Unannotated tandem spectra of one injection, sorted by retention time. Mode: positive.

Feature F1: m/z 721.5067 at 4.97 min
peaks = [(279.189, 1), (353.186, 1), (385.182, 4), (385.215, 1), (386.184, 1), (411.205, 1), (445.232, 1), (479.381, 1), (592.178, 1), (663.978, 1), (712.236, 1), (717.535, 1), (718.536, 1), (718.622, 1), (718.745, 1), (719.435, 1), (719.571, 1), (721.507, 100)]

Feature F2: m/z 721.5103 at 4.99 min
peaks = [(293.136, 1), (317.248, 1), (424.060, 1), (571.347, 1), (607.097, 1), (617.422, 1), (671.528, 1), (678.280, 1), (678.437, 1), (687.089, 1), (700.225, 1), (700.489, 1), (710.294, 1), (718.549, 1), (719.388, 1), (719.425, 1), (719.481, 1), (721.506, 100)]

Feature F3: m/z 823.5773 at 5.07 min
peaks = [(136.119, 31), (252.807, 36), (309.100, 33), (337.084, 31), (337.105, 32), (351.261, 100), (367.125, 44), (473.015, 33), (497.317, 37), (500.287, 44), (511.274, 28), (527.240, 36), (576.078, 32), (702.467, 29), (800.434, 41), (820.510, 67), (821.313, 32), (821.479, 59)]

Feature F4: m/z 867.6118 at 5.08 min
peaks = [(133.077, 40), (177.110, 34), (195.143, 31), (375.007, 44), (376.220, 31), (431.167, 40), (443.143, 31), (498.313, 30), (499.213, 46), (567.391, 44), (772.300, 40), (824.110, 34), (831.073, 33), (831.355, 34), (863.046, 33), (863.573, 37), (864.568, 100), (865.563, 56)]

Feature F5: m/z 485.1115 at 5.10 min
peaks = [(155.067, 12), (158.006, 14), (163.069, 12), (172.042, 11), (231.145, 15), (275.175, 15), (370.330, 12), (394.327, 16), (423.341, 24), (424.324, 18), (469.337, 30), (470.341, 17), (482.315, 12), (482.398, 22), (483.251, 12), (483.296, 18), (483.351, 21), (485.117, 100)]

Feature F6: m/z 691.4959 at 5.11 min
peaks = [(121.026, 5), (175.079, 5), (215.014, 6), (227.159, 6), (265.107, 6), (519.561, 7), (531.346, 6), (534.358, 5), (623.008, 6), (671.396, 10), (688.286, 10), (688.469, 8), (688.521, 6), (688.850, 8), (689.391, 12), (689.441, 18), (689.488, 6), (691.493, 100)]

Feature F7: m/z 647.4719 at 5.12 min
peaks = [(175.104, 3), (209.020, 3), (238.943, 3), (261.157, 3), (279.177, 4), (281.140, 3), (300.941, 3), (337.102, 21), (338.113, 8), (352.248, 3), (470.316, 3), (570.004, 3), (608.886, 4), (644.012, 7), (644.373, 3), (644.442, 6), (645.410, 14), (647.470, 100)]

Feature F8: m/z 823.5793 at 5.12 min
peaks = [(279.249, 5), (341.169, 6), (348.347, 6), (351.209, 6), (365.153, 6), (387.016, 5), (484.158, 6), (490.328, 5), (497.349, 5), (639.195, 5), (794.005, 6), (819.348, 7), (819.564, 5), (820.551, 11), (820.597, 5), (821.461, 13), (821.570, 5), (823.577, 100)]

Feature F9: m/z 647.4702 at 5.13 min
peaks = [(166.087, 3), (223.143, 3), (227.042, 3), (234.023, 2), (317.177, 2), (325.217, 2), (337.100, 19), (338.131, 3), (369.245, 2), (384.156, 2), (395.359, 3), (407.242, 2), (488.237, 2), (643.538, 3), (644.440, 4), (645.389, 4), (645.447, 8), (647.468, 100)]

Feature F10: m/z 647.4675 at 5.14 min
peaks = [(185.045, 2), (209.081, 2), (269.051, 2), (277.136, 2), (284.054, 2), (305.190, 2), (309.200, 2), (337.104, 13), (395.100, 2), (411.258, 2), (624.047, 2), (644.011, 3), (644.398, 3), (644.451, 3), (645.339, 2), (645.422, 2), (645.456, 3), (647.470, 100)]

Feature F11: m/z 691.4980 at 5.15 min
peaks = [(133.084, 2), (197.131, 2), (227.180, 2), (230.162, 2), (337.105, 6), (357.103, 2), (451.035, 2), (492.373, 2), (510.417, 3), (519.245, 2), (595.010, 2), (631.413, 2), (688.420, 2), (688.462, 3), (688.529, 2), (689.425, 5), (689.480, 2), (691.494, 100)]

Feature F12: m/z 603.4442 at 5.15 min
peaks = [(147.115, 2), (169.969, 2), (237.217, 2), (263.145, 2), (277.107, 2), (291.136, 2), (337.196, 2), (403.211, 2), (454.365, 3), (484.183, 2), (510.486, 2), (594.819, 2), (596.441, 2), (600.354, 3), (600.435, 4), (601.083, 3), (601.408, 4), (603.441, 100)]

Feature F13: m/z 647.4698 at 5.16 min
peaks = [(117.086, 2), (171.015, 2), (221.109, 3), (259.128, 2), (318.195, 2), (337.104, 23), (370.228, 2), (421.355, 3), (439.362, 4), (469.352, 2), (548.479, 2), (617.364, 2), (628.030, 2), (628.624, 2), (644.020, 3), (644.452, 2), (645.428, 3), (647.471, 100)]

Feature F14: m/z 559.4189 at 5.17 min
peaks = [(114.064, 2), (131.075, 2), (133.076, 1), (200.018, 2), (211.103, 2), (211.921, 2), (222.113, 2), (319.227, 1), (499.371, 2), (517.109, 2), (517.214, 2), (538.408, 2), (555.887, 2), (556.884, 3), (557.347, 3), (557.393, 5), (557.904, 2), (559.419, 100)]

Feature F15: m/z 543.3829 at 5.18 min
peaks = [(117.087, 78), (149.055, 51), (173.136, 44), (175.130, 45), (179.182, 51), (181.156, 44), (186.116, 55), (331.237, 47), (422.772, 51), (426.274, 45), (445.380, 69), (497.216, 44), (523.404, 56), (540.346, 47), (541.344, 45), (541.375, 100), (541.431, 55), (543.389, 67)]

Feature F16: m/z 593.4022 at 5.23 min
peaks = [(411.362, 100), (412.366, 28), (413.372, 6), (429.375, 9), (591.422, 8), (593.401, 17)]

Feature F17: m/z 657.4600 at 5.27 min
peaks = [(191.140, 5), (213.157, 4), (236.210, 5), (293.109, 5), (297.216, 5), (335.223, 5), (343.136, 6), (395.247, 8), (426.342, 7), (459.551, 7), (486.340, 4), (489.229, 5), (535.375, 4), (572.383, 4), (600.258, 8), (654.047, 5), (654.279, 5), (657.457, 100)]

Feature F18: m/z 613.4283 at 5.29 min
peaks = [(111.115, 7), (271.154, 6), (276.115, 7), (379.341, 8), (411.360, 6), (425.325, 7), (447.344, 7), (454.339, 5), (466.388, 5), (469.336, 6), (536.389, 8), (592.004, 7), (609.339, 8), (609.475, 5), (610.014, 8), (610.419, 8), (611.420, 13), (613.430, 100)]

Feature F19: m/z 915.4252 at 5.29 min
peaks = [(601.311, 100), (602.318, 24), (603.317, 11)]

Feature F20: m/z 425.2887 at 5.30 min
peaks = [(121.093, 2), (189.126, 3), (199.145, 2), (221.206, 3), (235.173, 3), (248.896, 3), (263.238, 2), (265.252, 4), (293.134, 3), (299.163, 2), (311.233, 4), (356.054, 5), (365.137, 4), (367.196, 2), (409.302, 3), (409.353, 4), (423.198, 2), (425.290, 100)]

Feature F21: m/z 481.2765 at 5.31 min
peaks = [(99.039, 4), (147.107, 4), (183.100, 7), (189.106, 4), (193.047, 4), (215.170, 5), (232.968, 6), (252.159, 4), (293.119, 4), (306.239, 5), (367.801, 4), (379.325, 4), (411.172, 4), (425.351, 5), (443.348, 20), (461.359, 6), (479.349, 11), (481.277, 100)]

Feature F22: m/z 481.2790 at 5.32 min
peaks = [(89.051, 5), (147.098, 5), (165.094, 4), (183.098, 8), (207.097, 12), (223.127, 5), (243.138, 5), (337.255, 5), (395.900, 4), (417.384, 7), (425.343, 8), (443.349, 9), (460.298, 6), (463.273, 4), (479.264, 23), (479.355, 9), (479.415, 7), (481.276, 100)]

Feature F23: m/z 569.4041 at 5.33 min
peaks = [(186.113, 9), (187.123, 9), (189.114, 9), (282.275, 11), (283.282, 19), (299.304, 13), (310.313, 16), (345.185, 9), (387.354, 13), (432.352, 9), (505.296, 9), (511.274, 9), (528.972, 9), (531.291, 9), (566.405, 10), (566.576, 14), (567.375, 10), (569.400, 100)]

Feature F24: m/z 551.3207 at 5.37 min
peaks = [(81.035, 6), (191.099, 5), (193.190, 5), (251.052, 6), (261.110, 3), (265.247, 4), (266.165, 3), (271.248, 3), (283.175, 4), (337.098, 4), (384.230, 5), (437.810, 4), (479.196, 6), (507.756, 4), (549.336, 8), (549.381, 7), (549.621, 4), (551.317, 100)]

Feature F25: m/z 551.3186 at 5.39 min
peaks = [(175.025, 2), (215.125, 2), (250.168, 2), (265.252, 2), (301.885, 2), (337.106, 2), (401.283, 3), (451.257, 2), (477.249, 5), (489.061, 2), (494.991, 2), (495.260, 2), (509.325, 3), (522.533, 2), (549.303, 7), (549.389, 6), (549.479, 3), (551.319, 100)]

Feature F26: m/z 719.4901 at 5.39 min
peaks = [(120.087, 6), (273.133, 6), (274.140, 7), (337.105, 17), (353.083, 10), (366.328, 7), (435.215, 8), (485.353, 8), (508.346, 6), (575.502, 8), (634.393, 7), (653.431, 7), (715.436, 9), (715.498, 8), (716.510, 6), (717.454, 12), (717.521, 18), (719.490, 100)]

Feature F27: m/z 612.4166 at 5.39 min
peaks = [(279.212, 10), (279.234, 8), (297.286, 7), (301.133, 8), (394.345, 8), (429.387, 8), (437.268, 9), (543.391, 7), (560.463, 9), (586.377, 8), (597.425, 8), (608.911, 7), (609.303, 15), (609.474, 9), (609.839, 7), (610.456, 8), (610.682, 7), (612.413, 100)]

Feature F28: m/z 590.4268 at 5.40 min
peaks = [(108.081, 19), (115.073, 22), (117.088, 64), (137.105, 23), (146.110, 18), (166.127, 32), (175.133, 100), (204.154, 17), (233.174, 56), (291.217, 18), (411.362, 26), (587.332, 32), (587.391, 44), (587.427, 27), (587.552, 69), (587.838, 14), (588.422, 14), (588.556, 38)]

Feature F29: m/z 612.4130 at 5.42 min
peaks = [(77.004, 5), (89.055, 7), (127.141, 6), (181.080, 5), (283.221, 5), (283.260, 19), (284.267, 7), (296.183, 7), (355.131, 6), (541.711, 9), (555.327, 6), (573.238, 7), (609.364, 9), (609.906, 7), (610.350, 7), (610.384, 5), (610.453, 8), (612.411, 100)]

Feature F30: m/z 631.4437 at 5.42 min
peaks = [(133.964, 5), (195.798, 5), (210.113, 5), (223.067, 4), (273.204, 6), (335.227, 5), (337.107, 5), (355.177, 4), (395.220, 5), (421.007, 4), (461.234, 4), (559.456, 4), (578.690, 5), (593.062, 4), (609.060, 4), (628.440, 18), (629.443, 30), (631.443, 100)]

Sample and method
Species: Homo sapiens
MS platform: maXis
Clinical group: healthy
Material: feces
Study: DrugMetabolism
Keywords: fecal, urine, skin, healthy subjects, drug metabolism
